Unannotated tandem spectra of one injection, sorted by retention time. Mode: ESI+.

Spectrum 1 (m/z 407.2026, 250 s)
[94.0745,0.122] [119.0458,0.172] [151.8453,0.122] [168.0662,0.113] [183.1008,0.116] [202.1215,0.131] [236.9943,0.148] [237.0679,0.119] [238.1724,0.107] [249.1418,0.128]
[266.0476,0.220] [273.0205,0.113] [290.1250,0.145] [297.1164,0.128] [302.2121,0.128] [312.1607,0.113] [334.1436,0.128] [342.2215,0.145] [344.1498,0.119] [345.2252,0.116]
[347.1879,0.107] [348.8105,0.163] [382.7210,0.157] [389.1822,0.119] [402.9365,0.142] [405.1763,0.196] [405.3372,0.136] [407.2050,1.000]

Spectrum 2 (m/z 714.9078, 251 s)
[121.0236,0.234] [163.0774,0.263] [251.1249,0.217] [291.0682,0.229] [299.1543,0.251] [301.0921,0.240] [303.1263,0.217] [364.1758,0.223] [391.2092,0.320] [411.1240,0.229]
[412.1496,0.229] [422.7714,0.217] [424.1393,0.286] [425.2263,0.251] [428.0300,0.251] [430.1987,0.349] [433.1015,0.297] [437.2743,0.217] [441.1535,0.303] [560.5137,0.486]
[586.6528,0.217] [654.9124,0.309] [662.0729,0.263] [711.8919,0.263] [712.4274,0.263] [712.9147,0.280] [713.4036,0.274] [714.9127,1.000]

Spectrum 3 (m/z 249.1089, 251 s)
[82.0280,0.284] [115.9566,0.209] [135.0562,0.358] [139.0287,0.243] [143.0135,0.142] [161.0961,0.304] [166.0803,0.304] [167.9967,0.155] [169.9734,0.331] [175.1633,0.203]
[189.0658,0.284] [205.1494,0.088] [207.0467,0.243] [207.1011,0.297] [217.1506,0.372] [228.0659,0.122] [231.1391,0.216] [236.1803,0.122] [240.0994,0.365] [247.1315,0.351]
[249.1064,1.000]

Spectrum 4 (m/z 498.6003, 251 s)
[125.0950,0.573] [134.0887,0.598] [135.0862,0.634] [139.0733,0.512] [151.1106,0.683] [159.0890,0.549] [183.0768,0.622] [198.0004,0.622] [232.1387,0.817] [239.1289,0.537]
[245.1246,0.695] [289.9660,0.744] [305.0703,0.732] [309.0252,0.549] [309.1967,0.525] [328.1247,0.622] [329.7130,0.622] [382.2272,0.671] [402.6574,0.561] [465.2055,0.525]
[479.0833,0.707] [480.2777,0.525] [480.8362,0.525] [481.2858,0.537] [491.2663,0.598] [495.2555,1.000] [496.9506,0.988] [498.6060,0.683]

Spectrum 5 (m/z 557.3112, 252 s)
[138.0658,0.549] [228.0389,0.732] [231.1421,0.536] [234.0684,0.476] [243.1685,0.500] [282.1898,0.536] [324.0848,0.464] [331.1058,0.488] [337.1622,0.488] [354.9225,0.464]
[357.7855,0.683] [391.1939,0.659] [393.1568,0.464] [397.1687,0.512] [399.2698,0.622] [408.7348,0.476] [414.1487,0.464] [419.2068,0.476] [504.8089,0.646] [513.2645,0.488]
[513.6138,0.890] [536.5187,0.585] [552.1769,0.634] [553.9742,0.598] [554.3473,0.598] [555.2820,0.476] [555.6812,0.585] [557.3046,1.000]

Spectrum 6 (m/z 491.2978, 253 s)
[127.0774,0.556] [135.0886,0.519] [139.0053,0.741] [188.0765,0.494] [199.1223,0.481] [213.2470,0.654] [219.0907,0.457] [226.0746,0.556] [231.1210,0.531] [240.8557,0.457]
[243.1531,0.629] [267.1855,0.580] [269.1150,0.494] [270.1543,0.543] [280.1641,0.568] [289.1601,0.481] [298.8141,0.506] [309.2038,0.642] [319.1663,0.494] [320.0915,0.469]
[353.0578,0.519] [395.1010,0.531] [404.2327,0.506] [415.1013,0.543] [431.1412,0.494] [473.2334,0.481] [475.2879,0.506] [489.2444,1.000]

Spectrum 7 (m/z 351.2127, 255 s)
[77.9888,0.047] [107.8746,0.061] [136.0851,0.053] [149.9848,0.049] [151.0983,0.055] [157.0845,0.053] [181.0439,0.063] [183.1010,0.056] [205.1323,0.063] [214.1984,0.049]
[215.2513,0.048] [219.1849,0.081] [233.1466,0.059] [233.8370,0.053] [241.9379,0.055] [252.1197,0.055] [276.1243,0.068] [286.9946,0.049] [287.1935,0.059] [291.1840,0.047]
[305.1606,0.049] [333.1584,0.051] [333.2097,0.052] [345.3920,0.077] [348.7105,0.068] [349.1951,0.339] [349.2385,0.055] [351.2139,1.000]

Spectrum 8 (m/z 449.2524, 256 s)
[123.0466,0.268] [131.0843,0.250] [142.0749,0.262] [173.0910,0.335] [222.1326,0.335] [223.1512,0.268] [227.1231,0.293] [232.1266,0.402] [234.1140,0.354] [248.1754,0.390]
[259.1075,0.262] [309.1232,0.348] [315.1360,0.311] [323.1789,0.256] [323.2183,0.274] [335.1781,0.329] [366.1311,0.281] [393.4094,0.281] [395.2116,0.342] [400.1611,0.268]
[411.1946,0.360] [419.2516,0.323] [423.1690,0.299] [429.2119,0.256] [430.2116,0.287] [431.0748,0.274] [431.2162,0.268] [449.2480,1.000]

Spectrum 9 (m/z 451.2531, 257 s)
[96.1203,0.259] [96.9769,0.266] [129.0911,0.322] [156.0981,0.301] [171.0259,0.343] [177.1266,0.343] [196.0865,0.280] [207.1013,0.252] [217.9931,0.308] [231.1027,0.273]
[273.1523,0.322] [283.1434,0.273] [285.2741,0.329] [292.1561,0.531] [293.1333,0.357] [311.2017,0.329] [319.1838,0.280] [335.1857,0.462] [349.2421,0.335] [358.6518,0.301]
[393.2356,0.273] [393.2790,0.259] [419.2470,0.301] [433.2615,0.280] [437.2872,0.273] [448.2050,0.364] [449.1747,0.259] [449.2575,1.000]

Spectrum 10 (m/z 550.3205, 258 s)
[101.0665,0.467] [145.9850,0.522] [167.0692,0.489] [190.9313,0.543] [190.9808,0.543] [199.1250,1.000] [203.1473,0.598] [243.0691,0.587] [243.1529,0.522] [267.1658,0.522]
[279.8442,0.478] [283.1501,0.609] [306.1314,0.619] [309.1874,0.554] [311.1982,0.478] [335.1841,0.500] [338.1983,0.489] [349.2049,0.587] [356.1571,0.478] [377.1876,0.500]
[398.7488,0.500] [409.1653,0.511] [496.2371,0.511] [498.8786,0.478] [527.0043,0.565] [542.9829,0.522] [547.2721,0.478] [548.3855,0.478]

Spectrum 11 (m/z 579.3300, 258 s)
[137.0580,0.528] [159.1065,0.518] [216.0316,0.481] [221.1458,0.435] [232.1386,0.435] [243.1498,0.435] [245.1401,0.564] [265.1591,0.407] [277.1239,0.500] [293.0958,0.435]
[303.1230,0.435] [311.2017,0.389] [336.1881,0.407] [340.1330,0.380] [349.0970,0.389] [351.1267,0.528] [418.7096,0.389] [466.0600,0.398] [524.1251,0.564] [526.5018,0.481]
[527.0271,0.435] [570.3154,0.564] [572.3199,0.463] [576.6738,0.407] [577.1996,0.417] [577.3225,0.685] [577.6720,0.472] [579.3237,1.000]

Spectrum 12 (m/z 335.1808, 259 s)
[142.8612,0.104] [167.1078,0.083] [187.0460,0.107] [193.0410,0.078] [214.0760,0.094] [220.8972,0.164] [237.0742,0.078] [248.1283,0.081] [251.1251,0.127] [257.1312,0.034]
[263.1179,0.130] [275.0801,0.088] [275.1692,0.057] [277.1173,0.034] [277.1504,0.140] [291.1500,0.104] [291.1941,0.073] [299.1683,0.107] [304.1149,0.164] [319.1447,0.158]
[319.1803,0.088] [333.1618,0.293] [333.1985,0.184] [333.3404,0.060] [335.1826,1.000]

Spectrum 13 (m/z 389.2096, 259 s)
[131.0500,0.201] [137.0573,0.175] [145.0654,0.145] [149.0246,0.222] [171.1014,0.162] [183.0983,0.132] [189.1369,0.158] [202.8042,0.197] [205.1322,0.197] [207.0895,0.214]
[217.1446,0.137] [225.9906,0.265] [227.0630,0.154] [253.0876,0.158] [257.0610,0.171] [278.0823,0.188] [279.0556,0.205] [301.8872,0.209] [320.0876,0.209] [333.1442,0.171]
[341.1401,0.171] [346.1654,0.145] [358.1431,0.179] [359.1608,0.162] [369.2338,0.137] [374.2262,0.188] [387.1996,0.209] [389.2133,1.000]

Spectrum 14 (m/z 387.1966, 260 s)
[113.0790,0.719] [118.0534,0.877] [137.0578,0.597] [147.0377,0.561] [161.0681,0.597] [171.0180,0.526] [173.0543,0.842] [176.1101,0.842] [205.1378,0.684] [214.1167,0.614]
[237.0588,0.526] [245.1369,0.667] [263.9482,0.877] [276.1109,0.702] [297.1028,0.649] [303.0675,0.649] [303.2477,1.000] [315.1394,0.789] [319.0948,0.649] [335.2216,0.561]
[343.2460,0.544] [349.2271,0.597] [351.2086,0.526] [353.1920,0.579] [354.1053,0.597] [356.1157,0.667] [385.2134,0.561] [387.2012,0.561]

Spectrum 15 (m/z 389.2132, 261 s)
[107.0842,0.454] [131.1207,0.547] [141.0944,0.526] [149.0195,0.547] [182.1112,0.340] [191.9227,0.454] [203.1232,0.392] [205.1411,0.351] [209.0792,0.351] [231.1208,0.392]
[235.1017,0.371] [245.1450,0.866] [245.9572,0.454] [247.0791,0.392] [250.0602,0.423] [261.1522,0.351] [279.1587,0.526] [292.7415,0.351] [295.0583,0.412] [297.0343,0.381]
[305.1814,0.443] [351.1117,0.381] [351.1724,0.567] [355.2188,0.371] [369.1993,0.381] [373.2150,1.000] [374.2300,0.433] [387.1924,0.516]

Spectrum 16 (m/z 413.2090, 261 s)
[127.0347,0.389] [139.1107,0.445] [155.0852,0.445] [183.0929,0.511] [216.8983,0.456] [241.1583,0.400] [249.1168,0.467] [265.1461,0.522] [269.0723,0.389] [277.1670,0.456]
[284.0014,0.445] [286.1252,0.656] [305.1501,0.567] [315.0900,0.378] [320.1482,0.378] [341.2430,0.389] [351.1901,0.533] [359.1721,0.600] [373.2450,0.422] [375.2626,0.433]
[393.2671,0.611] [400.1530,0.411] [405.1612,0.522] [411.1560,0.933] [411.1917,0.389] [411.2365,1.000] [411.2736,0.389] [411.3528,0.767]

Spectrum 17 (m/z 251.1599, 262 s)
[93.9723,0.050] [113.9740,0.035] [123.1172,0.050] [126.9899,0.030] [131.8853,0.055] [144.0962,0.037] [163.1005,0.038] [168.0664,0.036] [189.9783,0.027] [195.0678,0.035]
[196.1200,0.046] [205.0553,0.044] [206.0684,0.053] [208.1253,0.044] [209.1138,0.037] [211.1189,0.053] [217.1330,0.039] [218.0725,0.023] [233.1528,0.118] [234.1567,0.035]
[235.1135,0.045] [243.2554,0.046] [245.9605,0.042] [248.9725,0.037] [249.1412,0.072] [251.1611,1.000]

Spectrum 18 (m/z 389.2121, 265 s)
[91.0776,0.105] [137.0572,0.134] [149.0285,0.137] [167.0768,0.137] [177.0871,0.119] [187.0921,0.108] [202.1809,0.142] [205.0925,0.140] [207.0983,0.151] [219.1051,0.102]
[245.1399,0.142] [245.2023,0.154] [247.2385,0.122] [248.0685,0.105] [263.1177,0.119] [279.1585,0.160] [283.1541,0.119] [295.1060,0.116] [337.1702,0.113] [341.1399,0.119]
[341.2502,0.113] [359.2148,0.209] [360.1910,0.110] [370.1241,0.105] [373.1101,0.099] [373.2193,0.215] [387.1664,0.122] [389.2111,1.000]

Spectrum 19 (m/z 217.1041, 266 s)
[100.0346,0.372] [133.9296,0.469] [174.9919,0.310] [176.9642,0.460] [185.9125,0.434] [201.0646,0.292] [215.0817,0.310] [217.1039,1.000]

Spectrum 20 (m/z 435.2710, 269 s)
[121.0982,0.354] [126.1010,0.461] [169.0896,0.446] [220.1376,0.292] [221.1369,0.454] [222.0139,0.261] [228.1741,0.308] [246.1414,0.246] [261.1136,0.238] [298.7209,0.315]
[305.1432,0.254] [351.2125,0.269] [369.1190,0.308] [377.1852,0.362] [378.7291,0.446] [389.2044,0.277] [390.1512,0.292] [397.2558,0.246] [399.2895,0.269] [403.1846,0.269]
[406.2196,0.423] [417.1797,0.354] [417.2691,0.269] [418.1926,0.377] [433.2208,0.492] [433.2603,0.477] [433.2935,0.300] [435.2667,1.000]

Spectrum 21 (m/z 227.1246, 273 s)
[121.1026,0.087] [134.0080,0.202] [140.0348,0.173] [141.0920,0.120] [156.9447,0.183] [161.9585,0.130] [167.1001,0.135] [168.9861,0.212] [185.0939,0.062] [191.1486,0.231]
[191.1844,0.216] [195.0789,0.236] [207.1325,0.236] [217.1035,0.202] [225.0699,0.207] [227.1245,1.000]

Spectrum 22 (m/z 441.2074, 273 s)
[135.1093,0.078] [150.1188,0.070] [165.0916,0.070] [181.0652,0.083] [183.0968,0.078] [187.1004,0.119] [193.1239,0.076] [196.0725,0.066] [199.1277,0.076] [209.0417,0.060]
[215.0672,0.070] [222.0642,0.074] [227.1161,0.083] [233.0766,0.070] [237.8041,0.060] [241.0810,0.064] [261.1042,0.149] [262.1099,0.125] [316.2038,0.057] [331.6853,0.081]
[339.0772,0.062] [386.1633,0.068] [387.2357,0.060] [407.0664,0.057] [416.2005,0.059] [439.2249,0.074] [439.2872,0.102] [441.2072,1.000]

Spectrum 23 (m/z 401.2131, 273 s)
[81.9306,0.259] [145.8984,0.333] [147.0450,0.378] [151.1105,0.244] [157.0769,0.274] [173.1014,0.304] [175.0999,0.363] [199.0659,0.274] [213.0783,0.267] [214.1808,0.289]
[227.1308,0.556] [229.0859,0.407] [241.1830,0.319] [243.1156,0.267] [249.1105,0.341] [259.1650,0.274] [261.1072,0.333] [263.0759,0.319] [278.1453,0.296] [292.9561,0.274]
[334.2458,0.259] [361.3064,0.252] [383.2160,0.289] [384.3233,0.252] [386.2259,0.296] [399.1383,0.355] [399.7032,0.415] [401.2119,1.000]

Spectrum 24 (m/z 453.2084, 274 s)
[79.9715,0.174] [111.0416,0.110] [123.8935,0.113] [143.0444,0.128] [179.0067,0.119] [196.1060,0.131] [237.1477,0.116] [249.1357,0.116] [275.2286,0.135] [285.2639,0.147]
[295.2121,0.110] [310.1807,0.125] [315.1295,0.128] [317.1779,0.119] [335.1743,0.113] [339.4071,0.144] [360.2706,0.107] [361.9271,0.150] [392.1982,0.125] [399.1979,0.171]
[401.2605,0.141] [430.1329,0.104] [433.2636,0.141] [437.1602,0.147] [438.1574,0.202] [451.1843,0.131] [451.2627,0.633] [453.2077,1.000]

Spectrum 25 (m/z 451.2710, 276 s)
[147.0425,0.316] [199.1501,0.187] [207.1439,0.280] [238.7349,0.212] [261.1071,0.399] [264.1002,0.171] [265.0228,0.145] [287.8244,0.202] [306.1556,0.145] [310.1631,0.171]
[314.1755,0.150] [315.1181,0.155] [323.1393,0.202] [331.1562,0.259] [336.1770,0.197] [340.0601,0.259] [358.1203,0.171] [381.1886,0.187] [390.2729,0.145] [408.0065,0.192]
[409.0846,0.187] [411.2331,0.161] [434.2581,0.394] [435.1171,0.171] [436.2513,0.155] [449.2181,0.233] [449.2488,0.352] [451.2731,1.000]

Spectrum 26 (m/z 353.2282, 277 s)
[95.0462,0.183] [119.0807,0.149] [137.0620,0.142] [153.0914,0.097] [163.1004,0.157] [173.0700,0.127] [201.0224,0.149] [208.0731,0.157] [209.0993,0.138] [210.1223,0.138]
[210.1713,0.086] [283.9075,0.146] [288.1792,0.093] [295.1780,0.123] [307.1735,0.138] [321.0462,0.123] [329.3190,0.048] [333.0534,0.048] [333.2059,0.112] [349.8896,0.093]
[350.7725,0.048] [351.1703,0.134] [351.2183,0.381] [353.2252,1.000]

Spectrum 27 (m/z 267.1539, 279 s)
[118.8333,0.701] [129.1319,0.418] [149.1329,0.656] [153.0890,0.701] [159.0865,0.716] [161.9865,0.925] [165.1301,0.612] [173.1277,0.597] [180.1051,0.612] [196.8566,0.448]
[225.0970,0.567] [227.1322,0.612] [231.0907,0.358] [231.1391,0.298] [233.9862,0.403] [238.9351,0.313] [243.0879,0.851] [247.1012,0.656] [248.1253,0.537] [249.1535,0.537]
[249.1767,0.388] [251.1946,0.582] [252.1514,0.522] [265.1348,0.567] [265.1624,1.000] [265.1862,0.686]

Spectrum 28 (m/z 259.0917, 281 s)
[76.0708,0.373] [97.9910,0.381] [141.1630,0.288] [149.9751,0.390] [153.1087,0.271] [155.0655,0.254] [173.1633,0.398] [175.1159,0.322] [179.1075,0.339] [181.1484,0.254]
[183.1011,0.288] [189.2411,0.263] [199.0380,0.449] [201.1891,0.313] [202.1840,0.381] [229.8368,0.542] [230.0813,0.500] [230.8064,0.297] [236.0763,0.313] [237.1019,0.508]
[240.1395,0.220] [243.1375,0.331] [249.1107,0.534] [249.1359,0.356] [254.0735,0.415] [257.2387,0.390] [257.2443,0.246] [259.0937,1.000]

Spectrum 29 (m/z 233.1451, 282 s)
[127.1133,0.667] [133.0996,0.896] [135.0562,0.625] [149.1329,0.979] [188.0901,0.875] [188.1120,0.792] [194.0296,0.667] [195.0345,0.917] [196.1340,0.688] [210.1022,1.000]
[217.0802,0.979] [217.1653,0.667] [222.1208,0.750] [231.0877,0.979]

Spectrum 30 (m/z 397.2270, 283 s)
[123.0775,0.382] [133.1018,0.291] [135.0885,0.194] [152.0442,0.206] [183.0714,0.327] [205.0695,0.255] [221.0896,0.212] [221.1547,0.267] [259.0914,0.224] [267.1398,0.206]
[282.3503,0.303] [283.7064,0.212] [289.1159,0.267] [314.1686,0.218] [352.1569,0.267] [365.0503,0.206] [367.2478,0.339] [377.1737,0.321] [377.2729,0.267] [378.2529,0.242]
[379.2173,0.249] [381.2492,0.255] [394.1281,0.260] [395.1720,0.260] [395.2393,0.655] [395.2728,0.370] [395.3738,0.212] [397.2328,1.000]

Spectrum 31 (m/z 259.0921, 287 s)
[77.1001,0.213] [107.0472,0.411] [109.9955,0.298] [125.0927,0.262] [146.0330,0.213] [153.0594,0.326] [225.1386,0.291] [225.8619,0.262] [229.9151,0.312] [236.0936,0.461]
[237.2182,0.369] [246.0727,0.383] [247.0853,0.340] [251.1061,0.305] [257.2493,0.199] [259.0908,1.000]

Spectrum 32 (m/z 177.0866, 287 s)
[107.0513,0.193] [108.8504,0.269] [124.0088,0.218] [157.9987,0.228] [160.0820,0.234] [169.8125,0.244] [177.0880,1.000]

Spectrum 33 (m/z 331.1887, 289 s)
[130.0609,0.301] [137.0621,0.241] [151.0005,0.376] [157.1070,0.301] [177.0880,1.000] [178.0915,0.278] [178.9664,0.421] [179.0889,0.263] [181.1270,0.368] [186.1191,0.233]
[195.0985,0.346] [229.1253,0.308] [241.1986,0.293] [247.8182,0.150] [248.0752,0.361] [269.1117,0.233] [277.2136,0.241] [283.1235,0.286] [295.1953,0.316] [311.1738,0.150]
[311.1984,0.188] [329.1350,0.278]

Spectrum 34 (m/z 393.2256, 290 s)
[152.8406,0.323] [173.0232,0.661] [207.1186,0.807] [223.1456,0.742] [240.1028,0.581] [243.0944,0.774] [275.2028,0.532] [277.1443,0.484] [279.7448,0.661] [281.1280,0.758]
[292.9464,0.097] [293.1066,0.693] [297.2716,0.742] [307.1636,0.807] [341.2474,0.500] [355.2006,0.597] [357.2328,0.500] [359.2671,0.564] [371.1300,0.645] [373.1727,0.758]
[374.1807,0.306] [391.2260,1.000] [393.2272,0.323]

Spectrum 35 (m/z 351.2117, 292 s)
[139.1014,0.180] [141.0259,0.184] [148.8097,0.167] [153.0939,0.140] [197.1163,0.232] [214.1197,0.184] [232.0872,0.114] [233.1557,0.259] [238.1450,0.202] [238.8858,0.167]
[268.1297,0.110] [279.2685,0.096] [287.0047,0.140] [289.1159,0.096] [294.8875,0.184] [308.1441,0.224] [308.1860,0.132] [318.1180,0.127] [330.3203,0.145] [333.1915,0.167]
[334.1695,0.167] [335.2291,0.149] [346.3951,0.167] [349.2004,1.000] [349.2289,0.202] [351.2169,0.447]

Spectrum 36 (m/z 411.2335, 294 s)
[101.0606,0.147] [119.0873,0.188] [121.0983,0.249] [143.1064,0.284] [181.1028,0.162] [182.0952,0.147] [183.0122,0.325] [191.9256,0.132] [195.1012,0.244] [207.1412,0.213]
[228.1772,0.218] [233.0768,0.183] [235.1354,0.203] [255.2105,0.249] [267.0911,0.208] [268.1232,0.218] [322.2208,0.183] [325.2325,0.167] [335.0944,0.228] [348.0419,0.208]
[375.2127,0.147] [376.2699,0.132] [395.2078,0.188] [396.2436,0.284] [397.1847,0.193] [399.2022,0.178] [409.2596,0.213] [411.2323,1.000]

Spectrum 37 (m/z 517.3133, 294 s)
[131.0911,0.521] [143.0834,0.712] [199.1110,0.548] [212.0628,0.698] [221.0779,0.644] [238.8367,0.534] [251.0874,0.575] [253.1701,0.548] [261.1170,0.753] [306.8354,0.657]
[323.2005,0.671] [335.1964,0.712] [337.2036,0.822] [365.1265,0.589] [403.2368,0.548] [419.1172,0.630] [425.2680,0.534] [444.2322,0.644] [469.2841,0.603] [471.2134,0.822]
[473.2159,0.740] [481.3470,0.575] [491.2575,0.630] [497.1467,0.657] [499.2773,0.548] [507.6885,0.589] [515.7793,0.671] [517.3069,1.000]

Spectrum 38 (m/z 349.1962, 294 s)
[149.0503,0.427] [155.1002,0.476] [205.2150,0.366] [211.1421,0.524] [225.1388,0.561] [230.1477,0.634] [236.1283,0.500] [253.0371,0.402] [253.1543,0.488] [254.0830,0.402]
[281.0710,0.378] [282.9695,0.439] [285.1297,0.622] [289.1499,0.256] [301.2273,0.512] [303.0193,0.476] [305.2164,0.378] [308.1302,0.476] [313.2064,0.561] [314.0065,0.573]
[328.1356,0.378] [329.2470,0.329] [330.2698,0.488] [334.1551,0.610] [344.1467,0.305] [347.1790,1.000] [347.2239,0.451] [349.2004,0.512]

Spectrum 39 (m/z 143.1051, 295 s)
[93.0044,0.050] [104.0110,0.413] [114.0909,0.388] [121.9667,0.331] [125.9848,0.306] [126.9944,0.223] [129.0640,0.281] [131.9620,0.463] [143.1090,1.000]

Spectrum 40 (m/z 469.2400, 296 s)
[123.0444,0.339] [155.1100,0.385] [173.1172,0.303] [227.1171,0.293] [234.1323,0.404] [235.1262,0.376] [260.1658,0.495] [261.1202,0.358] [269.1344,0.385] [281.1409,0.293]
[283.1517,0.358] [283.2674,0.569] [293.1163,0.312] [301.1477,0.395] [307.1317,0.477] [308.9202,0.358] [321.8778,0.330] [415.3566,0.330] [416.3103,0.404] [423.1772,0.358]
[428.3806,0.468] [431.2484,0.339] [431.2773,0.349] [449.1411,0.459] [449.2887,0.293] [453.2546,0.330] [467.2289,0.954] [469.2422,1.000]

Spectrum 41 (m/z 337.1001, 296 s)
[105.0856,0.181] [146.9654,0.315] [149.1304,0.291] [151.0763,0.378] [167.0333,0.268] [195.1012,0.331] [205.1636,0.236] [209.0505,0.126] [245.0062,0.307] [268.8929,0.213]
[272.8762,0.260] [274.8854,0.339] [276.2202,0.457] [284.1156,0.283] [306.3753,0.252] [317.0753,0.433] [317.2099,0.276] [320.2444,0.252] [335.1869,0.803] [335.2233,0.386]
[337.1046,1.000]

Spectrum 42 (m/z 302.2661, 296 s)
[96.0403,0.339] [97.0965,0.323] [108.0772,0.306] [109.0665,0.298] [120.0797,0.298] [121.1004,0.331] [135.0330,0.436] [150.0847,0.298] [155.1075,0.363] [157.0670,0.266]
[165.1633,0.226] [209.1224,0.290] [212.0076,0.363] [223.2047,0.411] [227.2220,0.202] [236.2399,0.500] [238.0589,0.403] [248.2224,0.323] [254.2447,0.177] [264.2259,0.355]
[266.2478,1.000] [267.1918,0.371] [267.2504,0.331] [267.3317,0.218] [274.1763,0.242] [284.2597,0.290] [285.2808,0.347] [286.2834,0.395]

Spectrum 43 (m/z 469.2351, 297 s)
[149.0901,0.223] [160.0745,0.228] [179.1421,0.208] [208.0014,0.153] [209.1195,0.223] [215.1402,0.203] [217.1153,0.183] [223.1036,0.218] [225.1476,0.178] [233.0888,0.208]
[236.0364,0.183] [257.0642,0.223] [260.3167,0.099] [262.1148,0.203] [281.1642,0.134] [299.2028,0.129] [386.2064,0.104] [397.2320,0.139] [415.1982,0.183] [431.2358,0.198]
[432.2532,0.173] [447.1059,0.173] [449.7316,0.248] [466.2405,0.139] [467.2247,0.183] [467.2720,0.173] [467.3173,0.401] [469.2407,1.000]

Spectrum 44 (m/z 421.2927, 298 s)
[131.0841,0.166] [159.1189,0.179] [181.0866,0.192] [207.1038,0.210] [231.0572,0.227] [241.0716,0.118] [258.0287,0.153] [263.0984,0.223] [281.0439,0.183] [291.1532,0.166]
[294.9522,0.131] [317.1175,0.127] [321.1602,0.175] [337.1703,0.148] [346.1615,0.148] [347.2177,0.218] [353.1957,0.140] [365.0956,0.179] [367.1522,0.135] [377.1347,0.188]
[379.1667,0.179] [394.1635,0.157] [403.2963,0.183] [404.3082,0.179] [419.1992,0.170] [419.2418,0.319] [419.2909,0.157] [421.2886,1.000]

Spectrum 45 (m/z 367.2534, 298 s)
[110.0622,0.427] [130.9543,0.048] [146.8205,0.169] [152.9707,0.298] [175.0051,0.226] [193.0575,0.323] [211.9930,0.258] [214.0409,0.258] [231.1419,0.323] [286.2463,0.290]
[287.1056,0.097] [308.0984,0.492] [309.1439,0.153] [310.1526,0.419] [313.1673,0.363] [343.1022,0.444] [347.1880,0.282] [348.2532,0.355] [349.9080,0.371] [365.1342,1.000]
[365.1721,0.468] [365.1873,0.363] [365.2285,0.258]

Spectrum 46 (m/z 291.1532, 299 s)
[135.0538,0.561] [136.0665,0.576] [145.1014,0.727] [175.0315,0.561] [179.1022,0.667] [182.9960,0.530] [192.9968,0.667] [200.9661,0.803] [203.0226,0.636] [206.1369,0.439]
[211.0639,0.545] [214.0033,0.333] [221.1281,0.500] [223.0650,0.651] [235.2055,0.758] [249.1609,0.545] [264.1328,0.621] [269.1214,0.561] [271.1823,1.000] [272.1369,0.606]
[273.1722,0.394] [273.2215,0.530] [275.1660,0.651] [275.2142,0.818] [289.1324,0.591]

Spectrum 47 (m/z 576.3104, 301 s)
[120.0885,0.919] [141.0874,0.817] [213.1046,0.714] [289.1397,0.960] [295.1167,0.858] [295.1543,0.653] [309.1967,0.633] [337.1049,0.633] [347.0549,0.776] [383.0605,0.817]
[389.2282,1.000] [398.2206,0.653] [428.1254,0.898] [443.2553,0.653] [447.2661,0.653] [459.2193,0.653] [482.1771,0.919] [486.2019,0.858] [503.2763,0.653] [538.2353,0.653]
[553.2298,0.837] [557.3054,0.674] [558.1280,0.939] [560.3260,0.776] [566.2449,0.776] [572.8425,0.694] [573.2838,0.858] [576.3110,0.755]

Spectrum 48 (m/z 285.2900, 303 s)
[110.9097,0.320] [135.1118,0.328] [152.0639,0.361] [167.1389,0.279] [181.0145,0.139] [187.1714,0.385] [192.1214,0.164] [196.2094,0.353] [197.9893,0.238] [225.2136,0.279]
[226.1465,0.320] [239.7512,0.303] [240.2337,0.688] [241.2337,0.410] [242.8243,0.123] [249.1894,0.361] [252.8600,0.098] [283.1476,0.271] [285.2895,1.000]

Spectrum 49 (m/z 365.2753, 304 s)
[125.1018,0.421] [138.0495,0.410] [145.0943,0.421] [167.0565,0.463] [171.1120,0.326] [191.0691,0.347] [209.9754,0.295] [214.9274,0.579] [241.0720,0.368] [241.1524,0.621]
[243.1004,0.295] [251.1191,0.453] [262.2230,0.305] [267.0555,0.221] [284.3205,0.200] [290.1357,0.410] [290.9194,0.316] [294.0441,0.347] [323.1863,0.421] [331.2256,0.410]
[331.2618,0.379] [345.1555,0.316] [345.2702,0.253] [347.2240,0.431] [350.2065,0.326] [363.2132,0.400] [363.2506,1.000] [365.2746,0.547]

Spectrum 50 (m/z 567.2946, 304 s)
[145.0304,0.431] [147.0500,0.367] [161.1037,0.486] [204.1132,0.367] [209.1312,0.367] [227.1293,0.330] [265.1399,0.349] [283.1148,0.395] [308.1967,0.431] [335.2440,0.321]
[338.1840,0.385] [371.1530,0.449] [372.1772,0.477] [373.1608,0.321] [377.2358,0.385] [399.2223,0.468] [421.1532,0.532] [423.1488,0.422] [447.2663,0.330] [471.2698,0.367]
[495.2051,0.321] [497.2623,0.376] [519.2478,0.376] [535.3257,0.330] [552.3228,0.376] [565.3027,0.532] [565.3669,1.000] [567.2949,0.881]

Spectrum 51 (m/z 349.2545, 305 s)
[134.9938,0.654] [181.8429,0.269] [192.1048,0.539] [194.0906,1.000] [201.0339,0.827] [201.0762,0.846] [203.1503,0.731] [227.0602,0.942] [237.1479,0.712] [249.1045,0.827]
[253.0751,0.750] [262.1634,0.923] [273.1460,0.827] [274.1073,0.596] [291.2011,0.616] [308.9903,0.616] [315.2210,0.481] [329.2037,0.385] [330.6823,0.788] [331.1892,0.212]
[332.0518,0.846] [345.7547,0.788] [347.1530,0.673] [347.2218,0.577] [347.2856,0.673]

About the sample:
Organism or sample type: Homo sapiens
Mass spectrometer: maXis
Run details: extract: ethanol-water (1:1); method: electrospray ionization (positive), C18 reverse phase, maXis Impact; clinical group: healthy; material: skin swab
Project: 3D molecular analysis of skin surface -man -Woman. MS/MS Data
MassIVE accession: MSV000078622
